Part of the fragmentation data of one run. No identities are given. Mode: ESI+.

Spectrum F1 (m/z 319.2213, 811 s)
**> 70 %** 249.1195
**10–30 %** 221.1386 / 291.2009 / 301.1632
**≤ 10 %** 263.0946 / 273.1832

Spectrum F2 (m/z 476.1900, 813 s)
**> 70 %** 371.1921
**30–70 %** 353.1844 / 367.2017 / 420.2108 / 458.2448 / 459.2305
**10–30 %** 119.0185 / 417.2101 / 430.1891 / 441.3275
**≤ 10 %** 251.1315 / 279.0778 / 297.1352 / 405.3206 / 413.2551 / 416.2839 / 438.3112 / 457.2806

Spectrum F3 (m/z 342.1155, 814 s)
**> 70 %** 133.0320 / 324.1469
**30–70 %** 151.0267 / 266.0588 / 285.1355 / 323.1757
**10–30 %** 98.0312 / 178.0081 / 281.1003 / 286.1172 / 325.1531
**≤ 10 %** 193.0477 / 235.0654 / 248.0333 / 265.0937 / 271.0867 / 284.1031 / 296.1657

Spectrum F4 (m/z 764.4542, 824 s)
**> 70 %** 729.3689
**30–70 %** 271.0804
**10–30 %** 156.9762 / 704.4784 / 747.4855
**≤ 10 %** 229.1154 / 385.1844 / 499.2100 / 579.5386 / 613.2278 / 623.5132 / 687.3734 / 727.9013 / 746.3308

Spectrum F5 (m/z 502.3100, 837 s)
**> 70 %** 493.7834
**30–70 %** 361.2581
**10–30 %** 359.2486 / 360.2607 / 430.7937 / 472.1470 / 484.2898 / 485.3157
**≤ 10 %** 376.1787

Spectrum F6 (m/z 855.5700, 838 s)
**> 70 %** 795.5695 / 838.5676
**30–70 %** 837.5935
**10–30 %** 794.6073
**≤ 10 %** 793.6255 / 796.2907 / 839.3172

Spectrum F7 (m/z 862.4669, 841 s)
**> 70 %** 827.4445
**10–30 %** 677.5414 / 844.4659 / 845.3629
**≤ 10 %** 651.7327 / 726.4329 / 764.5427 / 775.6151 / 828.0513

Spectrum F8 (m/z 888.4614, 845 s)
**> 70 %** 493.2781 / 777.4094
**30–70 %** 703.3804 / 737.2671
**10–30 %** 419.1754 / 871.4314
**≤ 10 %** 282.9413 / 569.2806 / 627.5708 / 628.5637 / 870.5287

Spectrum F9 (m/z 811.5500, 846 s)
**> 70 %** 751.5402 / 794.5396
**30–70 %** 793.6113
**10–30 %** 750.6436
**≤ 10 %** 749.6261 / 752.2211 / 795.2395

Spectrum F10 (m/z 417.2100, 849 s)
**> 70 %** 119.0567
**30–70 %** 120.0496
**10–30 %** 121.0061 / 296.1011 / 297.1060 / 399.2231
**≤ 10 %** 126.9918 / 127.9763 / 133.0162 / 133.9933 / 157.0418 / 270.2719 / 278.1074 / 279.0668 / 295.1147 / 347.2300 / 361.1618 / 398.2512

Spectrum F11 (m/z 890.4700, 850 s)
**> 70 %** 494.2476 / 779.4249
**30–70 %** 493.2554 / 495.2496 / 705.4313 / 739.3587
**10–30 %** 704.4122 / 738.4175 / 778.4813 / 855.5679 / 872.5052 / 873.5383
**≤ 10 %** 420.2226 / 421.2773 / 570.3961 / 571.3923 / 703.3891 / 777.3856

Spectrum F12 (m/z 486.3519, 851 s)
**> 70 %** 386.2111
**30–70 %** 385.2074
**10–30 %** 121.0274 / 292.1883 / 304.2792 / 450.3199 / 456.2869
**≤ 10 %** 133.0837 / 168.1373 / 187.1424 / 192.8518 / 204.1019 / 270.2758 / 288.2864 / 346.2920 / 350.2285 / 364.2237 / 393.1084

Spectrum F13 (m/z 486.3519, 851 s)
**> 70 %** 399.2588
**10–30 %** 385.2068 / 386.2347 / 450.3046 / 468.2122 / 469.2779
**≤ 10 %** 292.1237 / 304.2819 / 336.1761 / 360.2741 / 380.2777 / 387.2299 / 398.3217 / 413.1919 / 440.3173 / 451.3784 / 456.3024 / 477.6844

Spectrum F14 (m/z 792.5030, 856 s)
**> 70 %** 749.4888
**10–30 %** 607.5566 / 651.5450
**≤ 10 %** 183.9755 / 605.5725 / 606.5857 / 705.4717

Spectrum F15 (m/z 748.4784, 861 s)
**> 70 %** 184.0718
**10–30 %** 185.0757 / 385.2703
**≤ 10 %** 91.0528 / 93.0687 / 119.0846 / 131.0843 / 133.0847 / 186.0764 / 247.2040 / 266.2820 / 364.2574 / 421.8867 / 455.1686

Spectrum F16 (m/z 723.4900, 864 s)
**> 70 %** 706.4948
**30–70 %** 663.4916
**10–30 %** 705.5775
**≤ 10 %** 662.5668 / 707.2391

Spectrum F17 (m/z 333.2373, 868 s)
**> 70 %** 263.1324 / 315.1850
**30–70 %** 303.1856
**10–30 %** 233.1412 / 277.1240 / 314.2413
**≤ 10 %** 151.1231 / 247.0634 / 249.1882 / 251.1203 / 270.2401 / 274.2445 / 275.1831 / 287.1348 / 291.1820 / 297.2676 / 305.1477 / 316.1023

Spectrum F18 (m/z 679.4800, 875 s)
**> 70 %** 662.4418
**10–30 %** 619.4387 / 661.5629
**≤ 10 %** 618.4827 / 663.1346

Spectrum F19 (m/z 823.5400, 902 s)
**> 70 %** 763.5394
**30–70 %** 806.5164
**10–30 %** 807.5267
**≤ 10 %** 235.0580 / 247.1385 / 279.0993 / 291.1779 / 335.2095

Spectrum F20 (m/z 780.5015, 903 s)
**> 70 %** 763.5178
**30–70 %** 720.5313
**10–30 %** 235.0470 / 291.1954
**≤ 10 %** 191.0351 / 247.1632 / 279.0948 / 299.1434 / 317.2028 / 323.1169 / 335.2162 / 367.1422 / 411.1779 / 637.3610 / 719.5807 / 721.5131 / 762.5888 / 764.1646

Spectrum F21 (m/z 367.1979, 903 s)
**> 70 %** 297.1207 / 367.1981
**30–70 %** 331.2218
**10–30 %** 261.1443
**≤ 10 %** 233.1494 / 269.1259 / 285.1210 / 303.2273 / 315.1312 / 339.2037

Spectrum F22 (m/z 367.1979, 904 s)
**> 70 %** 297.1111
**30–70 %** 331.2075
**10–30 %** 349.2482
**≤ 10 %** 311.1542 / 331.8339 / 339.2004

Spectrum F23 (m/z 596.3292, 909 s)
**> 70 %** 184.0373

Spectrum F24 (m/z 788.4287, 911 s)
**> 70 %** 753.3978
**30–70 %** 677.3724
**10–30 %** 183.9960 / 603.5422
**≤ 10 %** 375.2013 / 393.2075 / 419.2075 / 619.3206 / 659.3704 / 754.0729

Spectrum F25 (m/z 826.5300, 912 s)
**> 70 %** 808.5056
**30–70 %** 809.5361
**10–30 %** 235.0285 / 236.0373 / 279.0638 / 291.1889 / 292.1667 / 335.2088 / 336.2092 / 627.5563
**≤ 10 %** 191.0138 / 247.1538 / 248.1466 / 255.1273 / 280.0818 / 323.1004 / 682.3877 / 766.5775

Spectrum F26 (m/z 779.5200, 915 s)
**> 70 %** 719.4951 / 762.5034
**10–30 %** 763.4800
**≤ 10 %** 235.0588 / 291.1710 / 335.2333 / 720.1365

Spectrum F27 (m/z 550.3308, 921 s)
**> 70 %** 507.2400 / 533.3474
**30–70 %** 541.5575
**10–30 %** 265.1347 / 506.2449 / 532.2643
**≤ 10 %** 409.2728 / 462.0656

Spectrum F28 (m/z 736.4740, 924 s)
**> 70 %** 719.5128
**30–70 %** 676.5006
**10–30 %** 235.0946 / 291.2142
**≤ 10 %** 191.0573 / 247.1771 / 279.1073 / 317.2342 / 323.1421 / 335.2448 / 593.3362 / 675.5038 / 718.5734 / 720.2269

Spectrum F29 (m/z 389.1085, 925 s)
**> 70 %** 351.2022 / 353.2016
**10–30 %** 123.1638 / 131.9568 / 152.9363 / 195.8899 / 201.8401 / 267.2083 / 270.2767 / 315.2253 / 352.2043 / 364.7398

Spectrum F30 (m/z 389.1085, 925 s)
**> 70 %** 371.2209
**30–70 %** 315.1714 / 333.2239 / 351.2791 / 353.2833
**10–30 %** 288.3529 / 297.0722 / 307.2210 / 317.2904 / 329.2387 / 332.3456 / 343.2604 / 352.3992 / 361.2826 / 372.2751
**≤ 10 %** 287.2070 / 319.2262 / 354.2440

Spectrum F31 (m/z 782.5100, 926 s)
**> 70 %** 764.4978 / 765.5075
**30–70 %** 723.5244
**10–30 %** 235.0445 / 236.0545 / 279.1089 / 291.1763 / 292.1818 / 335.2219 / 336.2252
**≤ 10 %** 184.0199 / 191.0389 / 247.1726 / 280.0964 / 293.1740 / 599.5103 / 638.3339 / 639.4436

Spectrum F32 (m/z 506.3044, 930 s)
**> 70 %** 489.3268
**10–30 %** 488.5176
**≤ 10 %** 265.1598 / 325.0240 / 407.1173 / 408.2334

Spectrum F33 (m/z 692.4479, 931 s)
**> 70 %** 675.4408
**10–30 %** 235.0417 / 291.1707 / 632.4642
**≤ 10 %** 191.0168 / 247.1350 / 279.0700 / 323.1125 / 335.1971 / 549.2907 / 631.4415 / 674.5186 / 676.0697

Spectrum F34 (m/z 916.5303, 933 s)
**> 70 %** 899.5316
**30–70 %** 283.0283 / 291.1571
**10–30 %** 247.1490 / 327.0306 / 335.2056 / 773.3828
**≤ 10 %** 194.9896 / 239.0059 / 273.1498 / 279.1881 / 289.2247 / 299.1458 / 317.2148 / 371.1247 / 415.2162 / 459.1638 / 898.5995

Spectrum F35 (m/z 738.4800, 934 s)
**> 70 %** 721.4810
**10–30 %** 235.0411 / 291.1918 / 292.1826 / 293.1690
**≤ 10 %** 191.0260 / 236.0506 / 237.0685 / 247.1549 / 248.1629 / 279.0815 / 280.0900 / 335.2155 / 336.2096 / 337.2045 / 594.4028 / 595.3370 / 720.5355

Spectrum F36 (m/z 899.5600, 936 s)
**> 70 %** 748.5817
**30–70 %** 528.4270 / 572.4578 / 660.5068 / 808.6014
**10–30 %** 296.1686 / 340.2173 / 440.3216 / 471.2991 / 484.3841 / 515.3285 / 616.4807 / 704.6188 / 720.5322 / 751.4868 / 764.5926 / 765.5057 / 792.6105

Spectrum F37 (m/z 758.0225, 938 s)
**> 70 %** 184.0717 / 340.0015
**≤ 10 %** 276.0422

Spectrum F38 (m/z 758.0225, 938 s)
**> 70 %** 339.9716
**10–30 %** 184.0066 / 740.8707
**≤ 10 %** 340.9785 / 503.1542 / 698.5087 / 739.6276

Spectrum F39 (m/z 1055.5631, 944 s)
**> 70 %** 554.2498
**30–70 %** 413.2227 / 502.2473
**10–30 %** 361.2009

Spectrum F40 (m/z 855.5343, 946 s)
**> 70 %** 704.5074
**30–70 %** 484.3621 / 528.4112 / 572.4376 / 616.4597 / 764.5555
**10–30 %** 296.1529 / 340.1962 / 384.2501 / 440.3376 / 471.3034 / 515.3925 / 559.3694 / 660.4957 / 707.4457 / 720.5193 / 721.4743 / 748.5505

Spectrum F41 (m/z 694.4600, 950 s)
**> 70 %** 677.4493
**10–30 %** 235.0567 / 236.0688 / 291.1906 / 292.1932 / 293.1909 / 551.2931
**≤ 10 %** 191.0331 / 237.0632 / 279.0701 / 280.0976 / 281.0793 / 335.2165 / 336.2155 / 337.2235 / 550.3120 / 676.5778 / 678.1292

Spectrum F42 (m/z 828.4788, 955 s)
**> 70 %** 811.4316
**30–70 %** 283.0387 / 291.1902 / 335.2128
**10–30 %** 239.0082 / 247.1619 / 327.0654 / 685.3679
**≤ 10 %** 194.9960 / 235.0662 / 255.0975 / 279.1043 / 299.1385 / 317.2106 / 371.0889 / 415.1305 / 454.0148 / 629.5601

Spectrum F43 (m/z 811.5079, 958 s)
**> 70 %** 660.4896
**30–70 %** 296.1694 / 484.3751 / 528.3837 / 572.4319 / 720.5134
**10–30 %** 340.2068 / 384.2363 / 427.2659 / 428.3000 / 440.3304 / 471.3026 / 515.3038 / 616.4318 / 676.5039 / 677.4221 / 704.5153 / 794.4895

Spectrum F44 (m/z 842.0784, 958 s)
**> 70 %** 468.0229
**30–70 %** 339.9787 / 825.0630
**≤ 10 %** 486.0049 / 656.5913 / 824.1671

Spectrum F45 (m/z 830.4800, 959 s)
**> 70 %** 813.4581
**30–70 %** 285.0262 / 291.1890 / 335.1910 / 812.4340
**10–30 %** 247.1568 / 282.9909 / 292.2038 / 329.0619 / 687.4173 / 814.4101
**≤ 10 %** 196.9790 / 235.0556 / 273.2586 / 284.0098 / 299.2521 / 317.1891 / 336.2126

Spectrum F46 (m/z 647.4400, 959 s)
**> 70 %** 630.4460 / 631.4177
**30–70 %** 235.0614 / 291.1910 / 335.1975 / 505.2717 / 587.4208
**10–30 %** 279.1158
**≤ 10 %** 146.9780 / 165.0444 / 191.0294 / 209.1271 / 247.1699 / 255.1603 / 317.3193 / 323.1050 / 379.2846 / 629.5952

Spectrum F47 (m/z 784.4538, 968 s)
**> 70 %** 767.4041
**30–70 %** 283.0302 / 291.1746 / 335.2170
**10–30 %** 194.9620 / 238.9910 / 247.1575 / 327.0359 / 641.3040
**≤ 10 %** 235.0699 / 255.0857 / 279.0985 / 289.1835 / 299.1374 / 317.1944 / 371.0580 / 415.1077 / 459.1447

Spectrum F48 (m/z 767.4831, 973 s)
**> 70 %** 616.4515
**30–70 %** 296.1696 / 340.2210 / 440.3428 / 471.3563 / 484.3572 / 528.4133 / 676.4969
**10–30 %** 384.2456 / 427.2162 / 515.3793 / 559.3469 / 572.4335 / 632.4615 / 633.4096 / 660.4796 / 704.4559 / 750.4998

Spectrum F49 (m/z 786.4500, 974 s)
**> 70 %** 769.4849
**30–70 %** 184.0024 / 285.0316 / 291.1846 / 335.2197 / 768.8685
**10–30 %** 197.0158 / 241.0540 / 247.2200 / 283.0511 / 292.1879 / 329.0616 / 643.3021
**≤ 10 %** 235.0841 / 255.0810 / 317.1916 / 336.2845 / 770.1774

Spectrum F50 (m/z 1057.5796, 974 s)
**> 70 %** 528.2883
**30–70 %** 387.2418 / 530.3073
**10–30 %** 389.3008
**≤ 10 %** 388.3085 / 510.2938 / 529.3478

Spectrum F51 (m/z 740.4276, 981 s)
**> 70 %** 723.3983
**30–70 %** 283.0198 / 291.1802 / 335.2063 / 597.2484
**10–30 %** 150.9264 / 194.9684 / 238.9852 / 247.1381 / 327.0290
**≤ 10 %** 209.0253 / 235.0663 / 255.1286 / 317.1659 / 371.1032 / 415.1209 / 599.4727 / 722.3692

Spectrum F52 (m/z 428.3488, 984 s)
**> 70 %** 299.0341 / 355.0253
**30–70 %** 410.3091 / 411.2492
**10–30 %** 340.9183 / 382.2132 / 397.2534
**≤ 10 %** 242.9801 / 271.1318 / 285.1222 / 297.8077 / 309.2993 / 318.9055 / 358.3452 / 365.2528 / 372.2320 / 392.2560 / 393.2326

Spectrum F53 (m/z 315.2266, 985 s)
**> 70 %** 117.0580
**30–70 %** 133.0365 / 165.0349 / 209.0831 / 245.0938 / 297.1629
**10–30 %** 177.0449 / 187.0795 / 193.0578 / 227.0720
**≤ 10 %** 89.0647 / 121.0293 / 195.0610 / 233.1105 / 253.0921 / 259.0898 / 269.1605 / 271.1220

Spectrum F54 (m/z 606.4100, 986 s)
**> 70 %** 589.3877
**30–70 %** 462.2342 / 463.2231 / 588.4125
**10–30 %** 235.0528 / 236.0672 / 291.1827 / 292.1952 / 293.2002 / 335.2369 / 336.2178 / 337.2097 / 461.2192
**≤ 10 %** 209.0535 / 237.0573 / 265.2195 / 279.0667 / 280.0837

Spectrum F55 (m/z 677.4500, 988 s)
**> 70 %** 660.4270
**30–70 %** 617.4404
**≤ 10 %** 282.9992 / 546.3671 / 621.4421 / 632.4756 / 647.4624 / 659.3945 / 661.3484

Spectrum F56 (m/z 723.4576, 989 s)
**> 70 %** 572.4300
**30–70 %** 296.1638 / 340.2060 / 440.3264 / 471.3040 / 484.3655 / 515.3807 / 632.4496 / 706.4760
**10–30 %** 239.1107 / 252.1330 / 427.2997 / 428.2784 / 528.3997 / 559.3979 / 589.3588 / 616.4458 / 660.4503

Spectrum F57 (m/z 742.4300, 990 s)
**> 70 %** 725.4307
**30–70 %** 285.0425 / 291.1813 / 335.2169 / 599.2761
**10–30 %** 152.9477 / 247.1476 / 329.0722 / 724.3854
**≤ 10 %** 196.9877 / 235.0471 / 241.0054 / 255.0809 / 283.0461 / 284.0591 / 292.1947 / 317.2134 / 373.1166

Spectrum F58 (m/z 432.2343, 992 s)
**> 70 %** 361.2393
**30–70 %** 362.2397 / 415.2117
**10–30 %** 279.1798 / 317.2252 / 331.2289 / 414.2697
**≤ 10 %** 288.2724 / 299.3091 / 304.3562 / 305.2526 / 318.2757 / 320.9768 / 322.9178 / 376.1826 / 386.3187 / 397.2939 / 413.4131

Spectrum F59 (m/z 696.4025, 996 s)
**> 70 %** 679.4023
**30–70 %** 283.0300 / 291.1799 / 335.2257 / 553.2619
**10–30 %** 150.9443 / 194.9997 / 238.9844 / 247.1473 / 327.0895
**≤ 10 %** 165.0522 / 209.0731 / 235.0918 / 279.1307 / 317.2120 / 371.0671 / 379.2041 / 678.5602

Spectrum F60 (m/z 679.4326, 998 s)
**> 70 %** 528.4125 / 662.4911
**30–70 %** 296.1762 / 440.3373 / 515.3276 / 531.3396
**10–30 %** 239.1389 / 340.2120 / 384.2493 / 396.3048 / 427.3225 / 471.3645 / 484.3553 / 572.4075 / 588.4335 / 603.4327 / 616.4504 / 619.4506

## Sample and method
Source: Homo sapiens
Acquired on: LTQ Orbitrap Velos
Preparation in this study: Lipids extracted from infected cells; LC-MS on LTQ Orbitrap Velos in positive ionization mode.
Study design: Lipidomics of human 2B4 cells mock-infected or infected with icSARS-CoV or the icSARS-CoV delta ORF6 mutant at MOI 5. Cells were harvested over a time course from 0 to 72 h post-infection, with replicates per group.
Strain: 2B4
Time: 60 h post-infection
Material: cells
Method: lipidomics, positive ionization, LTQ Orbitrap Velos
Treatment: icSARS-CoV infection
Dose: MOI 5
Project: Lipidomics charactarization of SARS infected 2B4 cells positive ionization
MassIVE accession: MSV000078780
